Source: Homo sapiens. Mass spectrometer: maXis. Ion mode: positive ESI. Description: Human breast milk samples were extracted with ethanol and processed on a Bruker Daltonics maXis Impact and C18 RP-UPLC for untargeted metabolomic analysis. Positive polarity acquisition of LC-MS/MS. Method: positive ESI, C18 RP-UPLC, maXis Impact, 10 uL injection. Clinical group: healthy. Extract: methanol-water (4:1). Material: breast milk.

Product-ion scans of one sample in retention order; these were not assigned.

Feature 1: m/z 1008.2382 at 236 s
mz: [965.543, 899.522, 899.020, 873.551, 849.995, 849.489, 800.454, 663.395, 613.334, 552.317, 453.242, 415.233, 414.232, 355.178, 354.176, 325.188, 256.108, 228.135, 226.117, 218.113, 201.086, 200.106]
intensity: [161, 412, 367, 137, 169, 260, 139, 137, 192, 226, 434, 172, 1000, 424, 583, 186, 206, 137, 421, 419, 244, 154]

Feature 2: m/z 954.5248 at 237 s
mz: [951.557, 592.348, 591.353, 479.265, 478.264, 451.260, 450.268, 422.238, 380.198, 379.199, 352.209, 351.204, 333.059, 261.124, 252.135, 233.133, 226.114, 211.143, 198.125, 197.129, 186.074, 143.114]
intensity: [137, 117, 201, 373, 1000, 92, 277, 95, 199, 744, 227, 637, 124, 177, 99, 110, 327, 124, 165, 113, 134, 100]

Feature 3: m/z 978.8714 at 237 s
mz: [978.872, 974.502, 974.004, 973.505, 874.812, 793.500, 792.497, 679.411, 580.344, 481.322, 481.275, 480.315, 381.252, 367.233, 339.241, 313.186, 268.164, 226.118, 197.129, 185.127, 169.132, 169.096]
intensity: [550, 419, 466, 324, 304, 310, 487, 542, 647, 272, 330, 684, 303, 937, 310, 919, 1000, 704, 316, 332, 271, 340]

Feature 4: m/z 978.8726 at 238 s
mz: [978.869, 973.997, 973.505, 792.500, 740.428, 679.412, 580.340, 481.323, 481.276, 480.315, 381.253, 379.197, 368.239, 367.233, 313.187, 310.211, 268.164, 226.119, 198.123, 185.126, 169.097, 101.072]
intensity: [502, 406, 332, 368, 220, 550, 436, 291, 272, 720, 259, 222, 215, 953, 668, 254, 1000, 800, 229, 406, 636, 214]

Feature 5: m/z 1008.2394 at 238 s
mz: [965.559, 900.035, 899.521, 899.023, 873.560, 850.490, 849.994, 663.406, 613.844, 613.338, 552.312, 453.244, 415.236, 414.235, 355.178, 354.176, 325.185, 274.119, 256.108, 226.117, 218.115, 200.101]
intensity: [162, 150, 228, 289, 173, 192, 190, 176, 237, 205, 234, 421, 280, 1000, 469, 363, 298, 198, 239, 477, 329, 233]

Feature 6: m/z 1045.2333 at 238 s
mz: [933.511, 862.478, 785.442, 784.939, 783.411, 782.904, 729.407, 701.382, 687.383, 644.833, 598.322, 572.330, 485.235, 448.231, 426.233, 408.222, 372.151, 298.177, 280.166, 243.108, 197.128, 169.134]
intensity: [321, 581, 521, 414, 408, 336, 326, 321, 287, 334, 396, 438, 688, 286, 538, 280, 916, 382, 375, 1000, 384, 344]

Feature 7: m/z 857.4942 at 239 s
mz: [760.418, 759.413, 661.346, 660.345, 607.330, 606.829, 606.330, 552.313, 468.259, 453.243, 400.227, 387.203, 383.205, 369.189, 354.179, 300.169, 272.175, 226.154, 226.118, 198.122, 141.101, 130.064]
intensity: [157, 316, 458, 1000, 189, 401, 499, 203, 325, 245, 223, 349, 166, 469, 351, 399, 239, 305, 636, 161, 272, 159]

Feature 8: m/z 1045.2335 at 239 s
mz: [863.485, 862.475, 785.451, 784.942, 783.410, 729.406, 691.351, 644.832, 598.318, 572.331, 485.234, 426.238, 415.256, 408.222, 372.152, 298.174, 280.166, 252.108, 243.108, 226.081, 197.128, 183.149]
intensity: [348, 614, 428, 588, 416, 459, 334, 360, 392, 497, 794, 792, 365, 365, 1000, 418, 522, 437, 912, 382, 521, 332]

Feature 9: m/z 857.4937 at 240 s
mz: [857.499, 759.420, 663.419, 661.350, 660.346, 606.831, 606.330, 552.304, 550.335, 468.254, 453.246, 400.237, 387.201, 384.205, 383.207, 369.189, 354.177, 300.170, 272.176, 226.153, 226.118, 141.101]
intensity: [175, 545, 216, 455, 1000, 361, 512, 235, 199, 216, 351, 174, 430, 213, 332, 548, 323, 517, 221, 317, 874, 338]

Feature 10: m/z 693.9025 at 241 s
mz: [608.377, 591.365, 583.310, 580.374, 495.289, 478.267, 477.283, 450.276, 396.228, 379.194, 367.230, 359.198, 358.197, 351.203, 261.145, 243.134, 228.105, 227.102, 226.119, 199.177, 199.108, 198.124]
intensity: [311, 134, 151, 93, 164, 245, 95, 103, 104, 254, 118, 140, 1000, 335, 126, 355, 145, 629, 612, 106, 298, 124]

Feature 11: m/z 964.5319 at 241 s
mz: [865.476, 863.474, 862.467, 784.948, 729.407, 661.859, 572.826, 572.325, 448.230, 426.235, 365.201, 356.215, 298.175, 280.165, 243.132, 230.111, 215.137, 211.142, 205.118, 197.126, 169.131, 136.075]
intensity: [318, 414, 419, 291, 442, 276, 335, 441, 276, 377, 360, 411, 492, 707, 1000, 442, 496, 293, 315, 368, 511, 496]

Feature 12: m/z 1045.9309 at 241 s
mz: [965.552, 956.568, 956.064, 955.570, 906.531, 906.030, 888.985, 873.554, 613.337, 552.317, 468.260, 453.245, 415.237, 414.234, 387.201, 369.191, 354.177, 300.171, 226.117, 218.113, 201.087, 200.102]
intensity: [163, 181, 237, 247, 209, 181, 162, 155, 194, 242, 278, 343, 291, 1000, 257, 234, 402, 299, 264, 310, 162, 175]

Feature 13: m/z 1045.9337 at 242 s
mz: [956.066, 955.565, 906.534, 906.032, 663.411, 613.840, 613.334, 552.313, 468.261, 453.244, 415.237, 414.234, 387.202, 369.191, 354.176, 325.187, 300.170, 272.175, 226.117, 218.112, 201.086, 200.102]
intensity: [252, 207, 144, 166, 153, 135, 160, 227, 314, 361, 237, 1000, 277, 367, 469, 198, 373, 142, 391, 329, 171, 191]

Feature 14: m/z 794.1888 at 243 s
mz: [605.979, 605.646, 468.257, 387.200, 369.189, 354.183, 325.226, 300.169, 273.180, 272.174, 227.120, 226.154, 226.117, 218.110, 201.085, 198.122, 159.089, 141.103, 132.083, 130.065, 129.100, 115.085]
intensity: [307, 245, 274, 296, 504, 319, 216, 1000, 222, 849, 243, 523, 879, 214, 223, 353, 484, 796, 239, 383, 306, 329]

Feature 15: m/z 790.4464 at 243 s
mz: [787.430, 663.408, 507.219, 468.260, 436.229, 387.205, 379.193, 369.191, 354.176, 300.171, 274.115, 272.176, 227.156, 226.152, 226.115, 211.140, 200.100, 198.125, 187.087, 183.148, 159.089, 141.101]
intensity: [245, 193, 220, 237, 183, 302, 275, 407, 304, 926, 215, 692, 178, 582, 1000, 254, 314, 574, 232, 283, 256, 703]

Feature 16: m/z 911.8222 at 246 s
mz: [753.401, 600.275, 591.348, 479.273, 478.267, 450.268, 380.195, 379.196, 352.204, 351.205, 340.187, 310.209, 244.131, 227.114, 226.118, 209.090, 199.123, 198.126, 197.127, 169.134, 143.118, 129.103]
intensity: [74, 105, 105, 250, 849, 364, 183, 1000, 150, 631, 132, 73, 146, 133, 537, 81, 83, 142, 181, 105, 167, 77]

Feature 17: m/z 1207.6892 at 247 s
mz: [1207.685, 1055.551, 965.046, 964.556, 956.067, 955.574, 873.559, 603.315, 552.314, 506.256, 505.249, 504.245, 486.270, 468.260, 453.248, 387.202, 369.193, 354.178, 300.172, 245.133, 244.128, 147.075]
intensity: [262, 34, 32, 34, 55, 42, 58, 85, 60, 39, 146, 639, 47, 91, 45, 39, 65, 39, 64, 86, 1000, 52]

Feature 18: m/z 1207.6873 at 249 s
mz: [1207.683, 1055.561, 956.068, 955.575, 873.553, 604.311, 603.311, 552.313, 505.248, 504.246, 469.264, 468.257, 453.241, 440.257, 407.188, 387.204, 369.194, 354.175, 245.133, 244.129, 226.119, 147.074]
intensity: [199, 47, 62, 57, 52, 50, 122, 69, 231, 701, 52, 120, 84, 50, 87, 47, 54, 73, 137, 1000, 44, 61]

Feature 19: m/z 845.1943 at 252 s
mz: [804.494, 797.438, 668.401, 609.375, 608.381, 507.222, 495.290, 478.267, 379.197, 351.198, 340.190, 339.204, 268.159, 245.130, 244.095, 227.101, 226.153, 226.117, 217.135, 217.081, 198.123, 133.059]
intensity: [202, 264, 186, 182, 291, 324, 190, 299, 407, 271, 219, 183, 172, 219, 229, 290, 408, 1000, 208, 185, 185, 228]

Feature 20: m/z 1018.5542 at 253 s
mz: [1018.559, 929.489, 894.485, 893.987, 893.488, 887.947, 881.543, 797.436, 753.444, 668.404, 641.392, 640.384, 634.359, 626.884, 626.382, 507.222, 444.234, 294.179, 245.129, 226.154, 226.118, 217.132]
intensity: [1000, 363, 103, 180, 241, 100, 113, 110, 180, 140, 102, 211, 91, 143, 132, 217, 129, 95, 171, 99, 198, 156]

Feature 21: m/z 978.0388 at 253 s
mz: [942.506, 924.452, 738.905, 682.859, 682.363, 592.354, 591.348, 584.298, 480.268, 479.268, 478.266, 451.271, 450.272, 380.201, 379.197, 352.202, 351.200, 310.209, 270.181, 252.136, 244.167, 143.116]
intensity: [70, 52, 53, 60, 54, 77, 229, 66, 95, 343, 1000, 86, 195, 160, 746, 107, 581, 57, 89, 76, 110, 104]

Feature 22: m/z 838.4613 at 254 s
mz: [797.438, 740.474, 739.473, 721.459, 668.395, 634.849, 634.343, 555.311, 527.315, 508.228, 507.222, 428.290, 339.204, 262.102, 245.128, 244.093, 227.065, 226.154, 226.118, 217.133, 133.059, 129.101]
intensity: [513, 583, 917, 239, 668, 443, 590, 302, 393, 382, 1000, 421, 351, 360, 521, 507, 510, 464, 669, 495, 801, 506]

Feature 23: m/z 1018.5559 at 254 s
mz: [1018.554, 929.494, 797.437, 792.495, 679.412, 634.348, 580.344, 507.223, 480.316, 381.250, 367.234, 313.185, 268.165, 244.093, 227.104, 226.155, 226.118, 198.123, 197.128, 185.127, 169.096, 133.060]
intensity: [309, 507, 285, 458, 477, 260, 336, 345, 446, 201, 682, 435, 484, 209, 203, 259, 1000, 203, 217, 209, 202, 205]

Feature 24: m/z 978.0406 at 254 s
mz: [738.917, 682.373, 592.348, 591.350, 584.806, 584.304, 565.302, 479.273, 478.264, 452.212, 450.272, 380.201, 379.198, 352.205, 351.204, 244.165, 227.101, 226.155, 226.118, 211.149, 197.126, 143.115]
intensity: [73, 65, 136, 313, 99, 62, 73, 251, 1000, 69, 184, 146, 796, 106, 614, 99, 71, 65, 114, 78, 66, 106]

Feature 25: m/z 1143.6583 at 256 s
mz: [1143.650, 956.060, 955.562, 856.998, 712.919, 553.311, 552.317, 476.260, 475.256, 468.270, 453.243, 387.199, 377.194, 376.186, 369.192, 360.185, 354.180, 300.165, 279.128, 261.121, 234.128, 233.127]
intensity: [305, 265, 106, 141, 120, 113, 162, 108, 207, 163, 217, 213, 364, 936, 105, 134, 253, 269, 127, 1000, 107, 584]

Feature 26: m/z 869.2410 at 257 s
mz: [792.497, 679.413, 580.345, 507.224, 480.313, 367.234, 313.186, 280.165, 268.162, 244.093, 227.174, 227.104, 226.154, 226.119, 217.133, 211.144, 205.117, 199.178, 198.123, 169.133, 169.094, 133.061]
intensity: [263, 480, 322, 522, 322, 612, 261, 307, 658, 321, 331, 351, 275, 1000, 347, 293, 380, 326, 407, 580, 336, 438]

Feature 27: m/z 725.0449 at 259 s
mz: [668.397, 555.313, 508.221, 507.224, 399.226, 381.214, 371.229, 339.236, 287.145, 286.139, 269.132, 268.128, 245.130, 244.092, 227.065, 226.153, 226.117, 217.133, 185.091, 181.096, 157.098, 133.060]
intensity: [281, 196, 174, 738, 251, 403, 161, 147, 132, 556, 161, 1000, 206, 273, 286, 200, 487, 307, 373, 127, 170, 628]

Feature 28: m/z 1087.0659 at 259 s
mz: [1087.068, 930.494, 929.492, 905.437, 887.953, 887.461, 845.423, 797.443, 508.226, 507.222, 399.226, 382.211, 381.213, 371.229, 363.201, 353.218, 286.139, 268.129, 250.119, 245.128, 226.121, 185.090]
intensity: [1000, 89, 244, 136, 156, 114, 116, 92, 109, 273, 456, 88, 719, 213, 94, 162, 717, 561, 95, 151, 93, 139]

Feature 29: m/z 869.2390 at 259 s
mz: [679.407, 507.219, 480.314, 367.236, 340.190, 313.187, 280.166, 268.165, 252.103, 244.092, 227.171, 227.103, 227.066, 226.150, 226.118, 218.135, 217.137, 199.178, 198.123, 197.129, 183.146, 169.096]
intensity: [532, 274, 320, 447, 241, 304, 353, 569, 280, 299, 239, 295, 341, 323, 1000, 258, 302, 314, 364, 253, 358, 299]

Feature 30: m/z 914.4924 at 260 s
mz: [887.445, 797.443, 737.890, 737.387, 668.396, 634.846, 634.347, 569.346, 508.228, 507.222, 441.254, 339.206, 328.168, 310.214, 268.127, 262.104, 245.125, 244.093, 226.118, 217.132, 197.126, 133.060]
intensity: [306, 328, 273, 275, 326, 553, 638, 339, 262, 1000, 257, 445, 586, 254, 259, 396, 461, 605, 780, 563, 308, 817]

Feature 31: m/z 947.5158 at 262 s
mz: [930.495, 929.493, 887.957, 836.525, 797.436, 668.398, 634.853, 634.346, 508.228, 507.223, 339.203, 310.213, 245.128, 244.094, 231.116, 227.067, 226.118, 217.132, 203.120, 197.127, 155.117, 133.060]
intensity: [417, 942, 375, 633, 378, 316, 392, 651, 298, 914, 313, 308, 303, 426, 552, 290, 536, 581, 1000, 312, 366, 317]

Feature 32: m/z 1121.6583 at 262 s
mz: [1002.588, 956.563, 956.062, 955.573, 906.526, 874.561, 726.418, 641.404, 640.400, 553.313, 552.314, 509.310, 468.261, 453.249, 396.226, 387.202, 369.190, 355.179, 354.175, 325.190, 300.172, 272.173]
intensity: [210, 278, 290, 380, 398, 288, 222, 295, 1000, 235, 316, 258, 619, 421, 285, 371, 372, 337, 722, 294, 325, 184]

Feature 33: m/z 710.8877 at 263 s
mz: [668.401, 555.315, 527.320, 525.342, 508.228, 507.221, 310.210, 245.128, 244.089, 231.116, 227.066, 226.155, 226.117, 217.131, 204.124, 203.120, 197.128, 169.132, 155.117, 133.059, 129.101, 120.078]
intensity: [319, 390, 343, 276, 329, 936, 388, 640, 256, 280, 400, 560, 849, 598, 267, 823, 753, 531, 811, 1000, 348, 254]

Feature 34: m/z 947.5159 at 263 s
mz: [930.499, 929.496, 836.523, 797.440, 668.395, 634.849, 634.345, 508.227, 507.225, 438.306, 339.202, 310.212, 245.127, 244.092, 231.116, 226.118, 217.133, 203.121, 197.129, 169.133, 155.117, 133.060]
intensity: [444, 877, 541, 318, 390, 372, 556, 353, 929, 300, 341, 345, 432, 460, 523, 965, 393, 1000, 426, 277, 470, 421]

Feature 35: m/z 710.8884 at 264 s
mz: [668.398, 555.315, 525.341, 507.226, 339.200, 330.164, 310.211, 246.136, 245.127, 231.115, 227.065, 226.155, 226.119, 217.131, 203.121, 198.126, 197.128, 169.133, 155.116, 133.060, 129.101, 120.080]
intensity: [420, 238, 258, 813, 282, 254, 368, 243, 712, 366, 544, 561, 752, 760, 1000, 301, 650, 859, 826, 836, 329, 271]

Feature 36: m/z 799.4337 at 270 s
mz: [685.865, 685.353, 639.316, 629.326, 628.821, 582.294, 578.301, 550.303, 465.216, 453.247, 437.219, 425.246, 408.223, 341.165, 340.162, 312.162, 233.127, 230.157, 229.155, 226.116, 209.093, 116.069]
intensity: [332, 217, 242, 234, 339, 229, 218, 209, 229, 458, 393, 178, 200, 304, 1000, 249, 224, 203, 796, 534, 191, 406]

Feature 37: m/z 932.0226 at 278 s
mz: [932.025, 893.984, 881.535, 753.441, 640.885, 640.375, 626.379, 507.224, 484.783, 439.286, 339.200, 326.209, 245.125, 229.153, 226.157, 226.119, 217.133, 211.142, 198.123, 183.146, 129.099, 110.072]
intensity: [645, 330, 295, 681, 330, 633, 392, 664, 285, 257, 342, 636, 376, 281, 466, 347, 479, 1000, 276, 743, 344, 471]

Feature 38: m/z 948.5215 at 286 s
mz: [948.516, 910.161, 845.416, 508.228, 507.219, 400.220, 399.223, 381.211, 371.227, 339.209, 326.209, 287.140, 286.140, 268.128, 245.127, 226.116, 217.131, 211.141, 185.092, 157.095, 129.103, 116.067]
intensity: [607, 248, 170, 135, 162, 151, 529, 777, 418, 144, 144, 220, 671, 1000, 276, 387, 236, 494, 226, 196, 168, 128]

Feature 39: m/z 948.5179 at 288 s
mz: [948.524, 845.422, 508.226, 507.223, 399.226, 381.212, 371.237, 355.198, 353.221, 326.202, 312.194, 286.140, 268.130, 258.141, 226.117, 211.142, 203.116, 185.093, 183.146, 157.097, 155.116, 110.070]
intensity: [199, 131, 167, 433, 214, 271, 106, 102, 143, 243, 105, 661, 1000, 119, 178, 492, 117, 340, 266, 117, 101, 180]

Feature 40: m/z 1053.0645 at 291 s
mz: [995.526, 939.481, 938.978, 938.482, 882.949, 882.441, 847.438, 846.444, 681.395, 636.299, 567.344, 566.328, 454.247, 453.245, 425.245, 341.164, 340.160, 312.168, 245.129, 229.151, 226.118, 116.068]
intensity: [164, 468, 545, 426, 159, 167, 158, 271, 231, 171, 134, 276, 153, 577, 181, 158, 1000, 178, 136, 310, 360, 196]

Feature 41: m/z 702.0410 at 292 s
mz: [636.298, 579.294, 578.289, 566.332, 507.254, 473.241, 453.243, 425.248, 408.192, 340.162, 318.142, 312.167, 295.142, 261.120, 245.125, 243.109, 233.126, 229.152, 226.118, 217.130, 200.139, 120.081]
intensity: [266, 149, 197, 161, 184, 179, 346, 216, 188, 1000, 369, 151, 164, 314, 226, 261, 180, 233, 763, 155, 145, 265]

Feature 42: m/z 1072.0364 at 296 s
mz: [1072.036, 1014.498, 944.019, 897.891, 771.359, 745.022, 584.312, 566.331, 473.235, 301.152, 268.192, 261.124, 246.133, 245.128, 243.153, 233.136, 228.130, 226.115, 211.148, 204.086, 183.151, 136.073]
intensity: [1000, 80, 83, 98, 73, 78, 74, 82, 134, 99, 83, 231, 149, 87, 80, 105, 102, 88, 104, 94, 89, 306]

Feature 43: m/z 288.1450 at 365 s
mz: [283.143, 281.103, 267.142, 266.131, 265.132, 263.098, 250.162, 248.126, 247.121, 243.071, 241.060, 237.030, 230.116, 229.112, 215.095, 211.100, 190.958, 178.978, 171.033, 167.016, 145.017, 119.057]
intensity: [72, 29, 29, 88, 1000, 44, 28, 44, 369, 45, 29, 28, 78, 139, 30, 298, 30, 30, 30, 37, 28, 36]

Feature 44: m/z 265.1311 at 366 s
mz: [265.132, 248.126, 247.232, 247.201, 247.120, 230.113, 229.111, 224.091, 219.140, 212.103, 211.101, 210.917, 205.112, 165.040, 165.007, 152.066, 146.992, 129.018, 128.993, 107.086, 98.974, 82.980]
intensity: [1000, 74, 15, 14, 584, 33, 186, 13, 16, 26, 176, 14, 12, 12, 20, 13, 13, 12, 19, 16, 16, 19]

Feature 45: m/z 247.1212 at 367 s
mz: [247.122, 231.086, 229.115, 228.096, 215.024, 212.103, 211.099, 190.969, 190.078, 179.970, 175.064, 167.074, 147.032, 110.088]
intensity: [1000, 92, 612, 92, 89, 108, 292, 101, 97, 114, 118, 96, 141, 130]

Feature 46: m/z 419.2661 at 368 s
mz: [419.268, 391.093, 383.250, 328.064, 323.236, 283.141, 266.133, 265.131, 251.084, 248.122, 247.120, 245.112, 229.111, 215.018, 211.104, 206.919, 201.043, 178.017, 173.956, 149.023, 128.969, 121.099]
intensity: [57, 28, 66, 24, 34, 187, 183, 1000, 25, 59, 611, 31, 157, 36, 159, 26, 33, 30, 33, 25, 25, 28]

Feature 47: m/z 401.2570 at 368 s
mz: [371.045, 345.215, 328.072, 283.139, 274.979, 265.130, 256.969, 249.152, 247.123, 235.958, 230.119, 229.113, 215.010, 211.100, 199.025, 165.034, 160.925, 153.013, 148.962, 133.972, 129.020, 91.055]
intensity: [51, 59, 60, 158, 56, 1000, 71, 55, 431, 59, 55, 225, 59, 51, 68, 49, 53, 60, 49, 64, 50, 59]

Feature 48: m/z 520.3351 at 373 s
mz: [479.165, 461.097, 444.127, 395.146, 367.050, 338.273, 337.275, 311.036, 283.165, 267.821, 263.236, 248.116, 227.147, 223.131, 197.026, 185.073, 184.073, 161.131, 155.008, 125.000, 123.112, 107.088]
intensity: [52, 49, 50, 57, 75, 101, 361, 51, 64, 75, 69, 49, 49, 58, 53, 110, 1000, 51, 54, 71, 49, 83]

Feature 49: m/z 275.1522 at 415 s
mz: [275.152, 258.145, 257.143, 240.139, 239.178, 239.131, 233.107, 231.125, 226.172, 217.032, 211.100, 210.964, 205.084, 189.036, 183.029, 177.041, 167.041, 154.940, 147.029, 136.933, 98.977, 84.959]
intensity: [1000, 51, 206, 26, 13, 160, 11, 15, 12, 12, 11, 12, 12, 11, 19, 15, 11, 14, 12, 19, 12, 12]

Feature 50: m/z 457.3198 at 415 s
mz: [312.173, 311.173, 298.170, 295.165, 294.169, 293.164, 278.187, 277.186, 277.154, 276.158, 275.152, 258.144, 257.143, 240.138, 239.131]
intensity: [15, 53, 13, 17, 48, 451, 12, 48, 13, 124, 1000, 20, 199, 14, 133]

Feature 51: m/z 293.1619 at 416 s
mz: [293.162, 277.147, 276.272, 276.156, 275.202, 275.152, 261.140, 258.147, 257.207, 257.142, 240.132, 239.131, 120.979, 84.959]
intensity: [333, 15, 11, 68, 13, 1000, 20, 34, 14, 198, 26, 202, 18, 16]

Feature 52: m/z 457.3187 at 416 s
mz: [311.174, 295.166, 294.167, 293.162, 278.190, 277.184, 276.155, 275.152, 258.149, 257.142, 240.131, 239.131]
intensity: [53, 10, 56, 428, 15, 40, 116, 1000, 21, 240, 25, 143]

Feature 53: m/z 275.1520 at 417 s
mz: [275.152, 273.147, 259.163, 258.145, 257.142, 241.161, 240.193, 240.136, 239.130, 235.175, 233.109, 224.155, 215.098, 215.064, 185.062, 167.036, 165.040, 155.071, 147.028, 141.072, 141.019, 137.105]
intensity: [1000, 14, 10, 43, 315, 13, 10, 29, 214, 12, 10, 12, 19, 9, 11, 10, 12, 10, 10, 10, 10, 10]

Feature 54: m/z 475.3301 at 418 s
mz: [475.332, 457.318, 441.313, 316.180, 313.181, 311.173, 295.169, 294.327, 294.164, 293.163, 277.155, 276.155, 275.207, 275.151, 258.152, 257.141, 254.065, 240.141, 239.130]
intensity: [17, 43, 11, 13, 13, 78, 11, 12, 76, 467, 12, 100, 11, 1000, 15, 211, 11, 28, 117]

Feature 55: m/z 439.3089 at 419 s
mz: [372.162, 311.174, 308.142, 301.160, 294.165, 293.165, 281.039, 280.006, 277.160, 277.100, 276.156, 275.152, 258.148, 257.143, 241.016, 240.132, 239.130, 223.006, 215.029, 201.002, 163.147, 131.974]
intensity: [27, 40, 22, 29, 64, 383, 22, 21, 44, 27, 102, 1000, 37, 199, 21, 24, 174, 22, 28, 25, 23, 26]

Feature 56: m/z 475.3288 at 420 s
mz: [473.369, 457.334, 439.311, 387.151, 337.103, 317.051, 311.168, 309.887, 294.167, 293.164, 291.119, 277.186, 277.157, 276.159, 275.152, 268.060, 257.143, 256.959, 240.136, 239.132, 183.172, 162.016]
intensity: [22, 20, 48, 21, 20, 21, 100, 24, 36, 383, 20, 30, 32, 106, 1000, 20, 226, 23, 30, 157, 21, 22]

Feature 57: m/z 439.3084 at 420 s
mz: [419.183, 312.184, 311.173, 294.164, 293.163, 288.245, 277.146, 276.159, 275.153, 273.143, 268.066, 259.159, 259.008, 258.137, 257.145, 239.133, 233.065, 197.043, 170.967, 167.993, 143.033, 137.005]
intensity: [21, 25, 61, 23, 349, 20, 22, 173, 1000, 37, 19, 19, 19, 22, 190, 155, 22, 20, 21, 22, 26, 24]

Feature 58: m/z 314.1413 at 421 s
mz: [309.133, 293.162, 291.125, 283.943, 278.746, 277.285, 276.151, 275.151, 274.119, 272.130, 271.097, 258.143, 257.143, 252.090, 239.128, 149.093, 149.058, 143.997, 137.035, 135.005, 105.036, 97.067]
intensity: [39, 491, 34, 38, 37, 38, 47, 1000, 36, 40, 98, 50, 250, 34, 120, 37, 74, 34, 34, 37, 59, 41]

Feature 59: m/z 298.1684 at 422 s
mz: [294.166, 293.161, 279.983, 279.151, 277.871, 277.180, 277.133, 276.159, 275.152, 269.165, 257.176, 257.140, 245.221, 240.130, 239.133, 215.126, 209.010, 207.032, 185.115, 175.109, 175.063, 121.098]
intensity: [60, 414, 47, 111, 56, 41, 44, 91, 1000, 48, 70, 239, 41, 43, 205, 44, 53, 54, 50, 40, 51, 49]

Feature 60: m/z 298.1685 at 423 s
mz: [294.194, 293.164, 279.139, 278.190, 276.159, 275.153, 257.138, 255.129, 239.131, 233.913, 230.867, 206.963, 197.010, 195.083, 192.941, 190.962, 181.016, 153.127, 148.089, 146.104, 132.980, 85.099]
intensity: [50, 500, 64, 53, 191, 1000, 70, 53, 118, 49, 46, 52, 61, 50, 58, 46, 47, 50, 64, 46, 66, 55]
